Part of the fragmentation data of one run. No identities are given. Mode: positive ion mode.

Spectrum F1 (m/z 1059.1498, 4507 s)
# mass|relative abundance
253.1963|6
807.6211|7
903.5432|5
956.9457|6
983.1902|7
997.1738|6
999.1128|10
1001.1063|9
1006.3634|10
1023.4639|11
1024.2908|41
1041.2120|82
1042.2256|100
1043.3777|7

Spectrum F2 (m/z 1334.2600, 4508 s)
# mass|relative abundance
937.1282|9
979.0284|9
1148.2714|9
1182.1526|11
1206.1672|14
1246.4058|12
1274.5250|25
1275.5294|9
1288.5839|16
1297.6353|10
1298.4924|22
1315.4399|20
1316.4882|100
1317.3776|73

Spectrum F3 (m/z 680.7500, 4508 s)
# mass|relative abundance
356.3881|48
357.3911|100
358.3941|51

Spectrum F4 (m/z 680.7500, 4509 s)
# mass|relative abundance
356.4252|45
357.4282|100
358.3927|51
662.5117|12
663.5749|6

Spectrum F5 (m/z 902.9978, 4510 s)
# mass|relative abundance
590.7391|31
591.7568|13
603.6984|33
646.8036|15
647.8299|8
885.1361|64
886.0957|100

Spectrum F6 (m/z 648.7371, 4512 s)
# mass|relative abundance
647.7259|19
648.4535|1
648.5057|1
648.5462|1
648.7366|100
648.9537|1
648.9970|1
649.0526|1

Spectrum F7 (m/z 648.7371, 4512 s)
# mass|relative abundance
648.1483|27
648.9253|100

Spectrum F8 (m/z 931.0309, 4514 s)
# mass|relative abundance
603.7600|4
618.8217|25
619.9067|11
631.7445|13
646.8373|12
647.8673|6
870.9447|3
896.1216|4
913.1287|70
914.1526|100

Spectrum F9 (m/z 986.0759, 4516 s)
# mass|relative abundance
95.0849|7
97.1011|11
109.1007|7
111.1171|6
123.1174|6
163.0507|4
163.8583|4
260.8533|3
307.8727|4
338.3838|4
490.2380|4
686.9928|4
935.1600|5
986.0782|100

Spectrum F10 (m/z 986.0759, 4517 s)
# mass|relative abundance
603.7003|4
650.8213|4
687.7316|6
868.9419|3
927.1420|10
928.0731|5
928.9927|3
933.9706|3
950.6927|4
952.0841|14
968.1602|5
969.1542|60
970.1000|100
971.0219|7

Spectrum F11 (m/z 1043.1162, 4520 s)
# mass|relative abundance
538.8257|5
759.5854|5
788.7555|5
808.7935|5
964.2726|5
969.0908|27
983.1309|6
983.9905|8
990.2725|15
1007.3475|17
1008.2468|100
1011.3807|5
1025.1183|96
1026.2311|50

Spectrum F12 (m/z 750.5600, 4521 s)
# mass|relative abundance
301.3713|9
390.3508|11
619.8228|11
661.6886|16
690.6572|21
694.8324|46
705.0945|9
707.0334|9
707.7019|10
714.7605|13
716.8861|11
732.0386|43
732.8306|100
733.8074|23

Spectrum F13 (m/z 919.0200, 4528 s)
# mass|relative abundance
562.8954|12
595.9182|7
606.7805|10
619.7253|11
680.8511|16
799.4048|7
858.9480|9
873.1055|26
874.0966|7
883.0251|8
887.1968|7
900.9327|100
901.9960|90
902.6282|13

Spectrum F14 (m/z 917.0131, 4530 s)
# mass|relative abundance
393.2565|3
552.7747|3
591.7706|3
592.5706|3
594.9726|3
606.7490|4
617.6843|6
856.9163|9
871.1578|8
881.0319|5
882.0596|6
885.5599|3
899.0658|60
900.1094|100

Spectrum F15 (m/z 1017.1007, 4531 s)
# mass|relative abundance
95.9340|9
124.9277|9
173.0956|16
201.1269|100
217.1103|9
223.1321|10
260.7474|14
403.4363|11
568.9893|8
621.2327|9
650.7189|10
766.4580|10
902.4204|9
962.0518|12

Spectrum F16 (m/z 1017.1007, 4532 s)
# mass|relative abundance
926.8347|3
964.1714|3
973.0841|2
982.2605|4
999.1680|22
1000.2051|100
1001.0531|3
1010.9227|3
1017.1021|44

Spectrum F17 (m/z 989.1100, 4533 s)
# mass|relative abundance
356.3966|3
870.9977|2
929.0586|11
930.2100|2
936.4709|2
943.2731|3
953.0710|3
954.1559|4
970.1934|7
971.1722|42
972.1326|100

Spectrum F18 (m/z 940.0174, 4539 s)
# mass|relative abundance
631.6949|12
645.9144|9
684.8994|7
729.9338|8
743.8176|7
772.0411|6
800.0406|8
814.0490|9
856.0789|11
870.0680|7
884.1006|12
913.1169|30
922.0474|100
922.9382|15

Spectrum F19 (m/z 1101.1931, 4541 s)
# mass|relative abundance
802.0695|12
828.0354|10
969.2861|8
1006.2935|9
1026.8645|11
1041.3014|12
1042.1721|20
1043.1882|13
1048.2698|19
1065.2893|9
1066.2990|38
1082.6066|8
1083.4095|52
1084.3439|100

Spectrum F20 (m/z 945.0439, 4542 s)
# mass|relative abundance
885.1851|3
926.3633|7
927.2550|27
928.0560|100
928.8168|3

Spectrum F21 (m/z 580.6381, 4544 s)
# mass|relative abundance
268.2867|8
296.3258|15
324.3766|17
520.5084|4
562.7067|100
563.7020|58
564.3798|4

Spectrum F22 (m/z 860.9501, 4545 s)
# mass|relative abundance
272.2943|1
282.3148|3
296.3304|5
300.3253|22
328.3567|2
338.3774|1
352.3927|3
356.3879|12
842.9392|3
860.9498|100

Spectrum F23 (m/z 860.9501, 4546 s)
# mass|relative abundance
300.3694|81
328.3929|8
357.3394|5
843.0867|100
844.0696|34

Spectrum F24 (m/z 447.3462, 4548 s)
# mass|relative abundance
85.0940|20
99.0889|19
141.0847|74
148.9984|6
288.1558|6
289.1432|100
307.1949|32
429.3506|5
431.1874|3

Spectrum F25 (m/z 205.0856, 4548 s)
# mass|relative abundance
92.8973|92
101.9985|83
122.1129|75
161.0600|95
164.1155|83
188.1647|100

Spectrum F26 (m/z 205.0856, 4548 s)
# mass|relative abundance
73.1028|11
135.0916|6
145.1366|7
149.1243|100
159.0797|5
161.1728|4
163.9665|4
171.1912|4
177.1616|21
178.0595|6
187.1943|80
188.0519|35
194.9489|3

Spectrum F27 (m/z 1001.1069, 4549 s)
# mass|relative abundance
632.9492|7
708.7781|6
717.8048|6
913.0236|10
915.1116|7
923.5923|6
940.7178|17
955.2501|6
965.3916|17
966.2863|17
974.5466|5
983.1016|93
984.2167|100
985.2163|12

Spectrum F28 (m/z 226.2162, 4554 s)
# mass|relative abundance
86.0988|19
114.1240|2
123.1397|2
136.1527|3
141.1546|11
150.1234|15
155.1606|3
166.1295|29
167.1917|100
182.1160|2
183.1751|3
184.1305|7
185.0367|3
208.1375|20

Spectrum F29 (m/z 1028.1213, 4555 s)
# mass|relative abundance
732.9795|7
772.9824|7
925.0847|6
968.9739|16
969.9758|10
971.2795|17
986.0786|6
993.1361|7
994.1592|14
995.9922|6
999.2977|7
1011.1085|100
1012.2524|81
1013.1144|9

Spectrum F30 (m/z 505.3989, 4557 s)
# mass|relative abundance
281.2604|6
282.1412|6
283.1379|7
417.3547|7
429.4275|9
435.8353|6
445.3117|23
447.3589|16
459.4986|10
463.3492|8
469.5245|16
487.4438|100
488.4276|13
496.9266|7

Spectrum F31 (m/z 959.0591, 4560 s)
# mass|relative abundance
646.8025|35
647.8339|21
659.6277|3
924.0289|4
941.1885|63
942.1610|100

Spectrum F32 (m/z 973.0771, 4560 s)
# mass|relative abundance
97.1009|10
100.9418|7
104.9936|8
109.1021|9
123.1164|9
126.9727|6
131.8334|6
300.3245|17
338.3759|9
508.9276|7
729.9736|7
793.2784|7
868.0546|10
973.0784|100

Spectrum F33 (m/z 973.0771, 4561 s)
# mass|relative abundance
886.3593|3
899.0045|4
900.1115|3
913.0421|8
914.0227|5
915.1152|8
928.6904|5
937.3799|3
938.2217|8
939.1503|4
941.1833|3
955.1425|54
956.1581|100
957.2957|2

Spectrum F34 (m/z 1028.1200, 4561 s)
# mass|relative abundance
97.1015|5
109.1015|7
210.8915|4
245.0007|3
340.3607|4
397.7741|3
585.4311|3
607.8670|3
676.4386|4
703.7008|4
820.0403|4
1028.1283|100

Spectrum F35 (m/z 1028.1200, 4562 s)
# mass|relative abundance
649.6741|11
897.9139|9
940.9376|9
968.0256|27
969.1410|12
970.0703|39
978.1270|13
985.5795|8
992.1909|24
993.0901|42
995.0505|11
1006.6534|13
1010.0708|100
1010.8550|26

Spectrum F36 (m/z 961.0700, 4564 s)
# mass|relative abundance
646.9205|18
647.8812|25
648.9096|8
926.0103|37
942.2279|100
943.3450|83
944.0769|98
945.0012|15

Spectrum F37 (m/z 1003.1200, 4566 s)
# mass|relative abundance
680.8832|9
755.7208|9
926.7694|11
940.2323|11
942.8511|30
943.9115|13
957.5786|13
961.0946|9
967.0769|12
967.9498|10
975.0966|10
976.2279|15
985.1951|100
986.2233|57

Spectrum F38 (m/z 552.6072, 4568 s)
# mass|relative abundance
296.3272|56
297.3258|10
496.4667|5
534.6697|100
535.6561|51

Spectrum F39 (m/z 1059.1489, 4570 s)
# mass|relative abundance
997.1133|3
999.0608|5
1023.3386|2
1028.6426|3
1041.2476|13
1042.2422|100
1043.2876|4

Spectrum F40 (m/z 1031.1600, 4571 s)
# mass|relative abundance
311.9998|6
834.2678|7
857.0990|6
884.1816|7
927.0967|8
939.0492|7
971.0990|17
971.7932|7
986.8699|8
995.1434|9
1000.9631|6
1013.1301|62
1014.1122|100
1022.2938|8

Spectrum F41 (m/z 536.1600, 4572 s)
# mass|relative abundance
149.0446|38
167.0551|11
221.0838|8
223.0632|11
239.0942|5
281.0506|54
299.0612|100
341.0174|7
344.9753|12
359.0279|17
415.0359|57
417.8564|12
476.8694|28
503.1069|12

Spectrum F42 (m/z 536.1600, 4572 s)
# mass|relative abundance
281.0156|23
476.7251|3
503.1347|40
517.5645|3
519.0966|100
519.7526|4

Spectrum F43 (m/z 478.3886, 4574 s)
# mass|relative abundance
106.8889|5
110.1340|4
167.9931|8
179.0167|3
224.9053|4
228.8307|4
263.9012|10
304.9031|18
322.9142|35
356.1542|5
360.8387|39
418.8555|13
419.8521|100

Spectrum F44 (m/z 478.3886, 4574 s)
# mass|relative abundance
417.7527|10
418.4703|27
419.4080|16
420.3503|17
421.4388|10
435.4012|9
436.3011|11
437.3083|8
442.5193|11
443.3439|7
450.6937|7
460.3914|100
461.3763|51
462.5151|9

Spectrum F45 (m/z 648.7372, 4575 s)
# mass|relative abundance
312.3625|1
340.3934|1
648.7372|100

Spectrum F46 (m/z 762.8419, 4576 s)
# mass|relative abundance
184.0732|50
185.0772|8
186.0775|4
272.2931|4
300.3258|14
310.3458|6
338.3768|8
340.3943|5
356.3885|100
762.8446|35

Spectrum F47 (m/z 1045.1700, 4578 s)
# mass|relative abundance
370.4215|7
831.9814|10
871.5353|8
898.9293|6
914.0223|7
921.1158|6
985.1625|11
1001.2397|9
1009.0320|13
1010.6260|7
1018.1935|10
1027.1831|57
1028.1329|100
1035.8615|6

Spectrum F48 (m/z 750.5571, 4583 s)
# mass|relative abundance
339.4028|24
390.3488|29
412.3928|13
510.6056|11
512.6653|13
595.9167|17
596.8289|26
661.9357|11
674.6484|17
690.4874|61
707.7512|66
731.8785|29
732.6705|100
733.7041|17

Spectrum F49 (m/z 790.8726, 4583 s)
# mass|relative abundance
121.0285|3
184.0730|13
185.0765|3
282.3149|5
296.3306|3
300.3254|100
338.3773|13
534.5971|12
772.8626|5
790.8738|29

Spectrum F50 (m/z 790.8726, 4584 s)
# mass|relative abundance
300.3674|100
605.6648|4
772.7936|6
773.8348|4

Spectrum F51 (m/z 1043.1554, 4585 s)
# mass|relative abundance
407.2819|6
778.5448|6
924.6077|7
944.1598|9
984.0118|7
984.8518|9
985.9014|9
997.2349|7
1007.1188|15
1008.1990|23
1015.1791|6
1016.3868|9
1025.0735|68
1026.1202|100

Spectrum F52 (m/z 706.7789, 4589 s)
# mass|relative abundance
282.3030|39
300.3329|9
338.4076|69
510.6580|12
538.6750|7
548.7009|14
552.6626|7
576.7662|100
577.8203|19
578.7418|21
594.8135|22
618.8316|6
688.6332|11
689.6630|6

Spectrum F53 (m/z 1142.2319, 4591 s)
# mass|relative abundance
415.2732|13
833.0808|11
859.0138|20
891.6812|23
897.7640|15
969.1783|11
1059.7986|17
1081.0692|10
1084.0867|38
1089.0544|12
1112.1702|11
1125.3979|100
1126.3564|32
1127.0551|14

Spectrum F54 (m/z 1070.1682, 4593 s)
# mass|relative abundance
577.9363|9
774.8688|9
909.6047|9
983.1741|23
1010.9926|24
1012.4225|14
1013.4420|16
1021.5685|12
1026.4927|9
1027.2042|9
1029.1378|11
1035.7600|14
1052.9993|94
1054.1707|100

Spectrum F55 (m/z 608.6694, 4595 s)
# mass|relative abundance
296.3185|22
297.2931|4
352.4101|25
353.3858|7
552.4150|5
590.7638|100
591.7486|48

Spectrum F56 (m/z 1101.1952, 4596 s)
# mass|relative abundance
109.0522|34
201.1275|100
282.8389|29
369.8492|38
435.3781|35
496.6652|30
548.1599|33
558.2087|35
575.2649|29
587.1172|32
613.6039|36
778.2025|31
861.7458|35
961.9531|30

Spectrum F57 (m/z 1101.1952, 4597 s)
# mass|relative abundance
1041.1504|3
1042.1627|2
1066.2767|4
1083.2379|7
1084.2999|100
1085.2261|3

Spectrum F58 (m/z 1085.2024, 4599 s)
# mass|relative abundance
283.2899|7
817.3308|11
831.9075|9
1006.2428|6
1025.1954|33
1027.0216|16
1028.0837|7
1037.3788|8
1040.8066|7
1049.3829|7
1050.3242|32
1055.2084|8
1067.1802|93
1068.0972|100

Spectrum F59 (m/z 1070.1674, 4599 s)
# mass|relative abundance
106.8865|5
109.1008|5
115.1380|4
154.8959|4
275.2366|4
343.3137|4
398.9199|4
405.0919|4
462.1300|4
468.8662|5
635.6444|4
731.8622|4
754.7019|4
1070.1747|100

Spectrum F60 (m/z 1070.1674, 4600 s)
# mass|relative abundance
982.0619|16
988.4962|15
996.0323|13
1010.1454|44
1011.4229|15
1012.2771|32
1020.3369|15
1024.4238|21
1026.3168|22
1034.2966|17
1035.2665|35
1040.5194|15
1052.1230|96
1053.2040|100

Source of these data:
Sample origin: Homo sapiens
Mass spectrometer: LTQ Orbitrap Velos
Preparation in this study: MPLEx chloroform/methanol extraction of cells; lipid (organic) phase dried and analysed by reversed-phase LC-MS/MS on LTQ Orbitrap Velos, positive mode, HSS T3 column.
Extract: MPLEx chloroform/methanol, lipid phase
Time: 48 h
Method: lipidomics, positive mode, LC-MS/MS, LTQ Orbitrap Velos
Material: primary human airway epithelial cells
Treatment: mock infection
Title: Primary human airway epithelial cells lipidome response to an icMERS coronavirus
